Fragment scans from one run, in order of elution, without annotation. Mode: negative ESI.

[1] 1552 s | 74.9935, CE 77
"m/z","intensidad"
"57.993","596"
"59.985","92"
"72.993","91"
"74.994","9999"

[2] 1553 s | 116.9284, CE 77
"m/z","intensidad"
"60.993","1814"
"72.970","503"
"73.029","550"
"99.926","8344"
"100.926","919"
"116.928","9999"

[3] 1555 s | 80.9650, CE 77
"m/z","intensidad"
"63.962","209"
"65.014","195"
"66.010","259"
"80.965","9999"

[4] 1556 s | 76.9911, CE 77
"m/z","intensidad"
"57.993","671"
"59.101","219"
"59.985","9999"
"76.991","4408"

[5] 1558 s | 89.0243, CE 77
"m/z","intensidad"
"53.634","699"
"59.013","2372"
"66.475","723"
"66.631","682"
"70.599","872"
"83.412","776"
"89.024","9999"

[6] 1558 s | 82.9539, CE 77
"m/z","intensidad"
"65.014","322"
"65.998","280"
"66.959","1710"
"82.954","9999"

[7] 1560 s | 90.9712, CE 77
"m/z","intensidad"
"59.013","123"
"59.967","101"
"65.014","513"
"74.990","262"
"75.962","120"
"90.971","9999"

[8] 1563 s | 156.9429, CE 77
"m/z","intensidad"
"90.971","9999"

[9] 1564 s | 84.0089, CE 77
"m/z","intensidad"
"57.993","1920"
"65.014","2849"
"65.998","1151"
"66.959","9999"
"68.956","5255"

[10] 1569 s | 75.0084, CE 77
"m/z","intensidad"
"57.993","5639"
"70.082","430"
"72.993","699"
"75.008","9999"

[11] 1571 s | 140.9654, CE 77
"m/z","intensidad"
"56.995","394"
"74.994","9999"
"75.994","1423"
"78.919","565"
"97.931","461"

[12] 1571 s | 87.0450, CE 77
"m/z","intensidad"
"61.900","765"
"64.959","888"
"87.045","9999"

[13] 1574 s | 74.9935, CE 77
"m/z","intensidad"
"57.993","607"
"59.967","68"
"74.994","9999"

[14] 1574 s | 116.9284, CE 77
"m/z","intensidad"
"60.993","1634"
"72.970","426"
"73.029","577"
"74.025","191"
"99.926","8344"
"100.926","1070"
"116.928","9999"

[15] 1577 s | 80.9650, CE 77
"m/z","intensidad"
"63.962","224"
"66.010","227"
"70.063","188"
"80.965","9999"

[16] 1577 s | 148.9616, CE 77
"m/z","intensidad"
"65.014","481"
"65.998","311"
"74.994","9447"
"75.994","1517"
"90.971","431"
"92.064","389"
"114.894","266"
"148.962","9999"

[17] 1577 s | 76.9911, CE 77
"m/z","intensidad"
"50.340","205"
"57.993","388"
"59.985","9999"
"61.302","203"
"74.993","298"
"76.991","4057"

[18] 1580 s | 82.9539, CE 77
"m/z","intensidad"
"65.014","369"
"65.998","240"
"66.009","130"
"66.959","1669"
"72.011","94"
"82.954","9999"

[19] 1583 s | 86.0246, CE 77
"m/z","intensidad"
"68.956","4872"
"77.913","1582"
"86.025","9999"

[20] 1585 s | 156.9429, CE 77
"m/z","intensidad"
"90.971","9999"

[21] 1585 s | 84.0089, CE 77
"m/z","intensidad"
"57.993","1248"
"65.014","2089"
"65.998","748"
"66.959","9999"
"68.956","4657"
"84.009","1071"

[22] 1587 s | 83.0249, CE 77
"m/z","intensidad"
"65.014","1524"
"65.998","592"
"66.959","4714"
"77.923","258"
"83.025","9999"

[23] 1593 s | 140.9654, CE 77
"m/z","intensidad"
"56.995","494"
"74.994","9999"
"75.994","1306"
"78.919","691"
"82.041","254"
"97.931","380"

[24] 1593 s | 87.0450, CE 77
"m/z","intensidad"
"85.999","1127"
"86.025","4296"
"87.008","3650"
"87.045","9999"

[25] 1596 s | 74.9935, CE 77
"m/z","intensidad"
"57.993","735"
"72.993","178"
"74.994","9999"

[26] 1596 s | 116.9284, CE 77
"m/z","intensidad"
"60.993","1788"
"72.969","501"
"73.029","523"
"74.024","229"
"99.926","8183"
"100.926","986"
"116.928","9999"

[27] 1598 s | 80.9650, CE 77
"m/z","intensidad"
"61.988","430"
"63.962","411"
"65.014","250"
"80.965","9999"

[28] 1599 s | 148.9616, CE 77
"m/z","intensidad"
"65.014","507"
"65.998","311"
"67.030","243"
"74.994","9228"
"75.994","1229"
"90.971","288"
"148.962","9999"

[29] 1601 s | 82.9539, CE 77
"m/z","intensidad"
"65.014","330"
"65.998","160"
"66.959","1755"
"82.954","9999"

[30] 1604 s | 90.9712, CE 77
"m/z","intensidad"
"59.013","173"
"59.967","76"
"65.014","439"
"74.991","275"
"75.962","123"
"90.971","9999"

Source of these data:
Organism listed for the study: Mus musculus
Acquired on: Thermo Q Exactive Orbitrap
This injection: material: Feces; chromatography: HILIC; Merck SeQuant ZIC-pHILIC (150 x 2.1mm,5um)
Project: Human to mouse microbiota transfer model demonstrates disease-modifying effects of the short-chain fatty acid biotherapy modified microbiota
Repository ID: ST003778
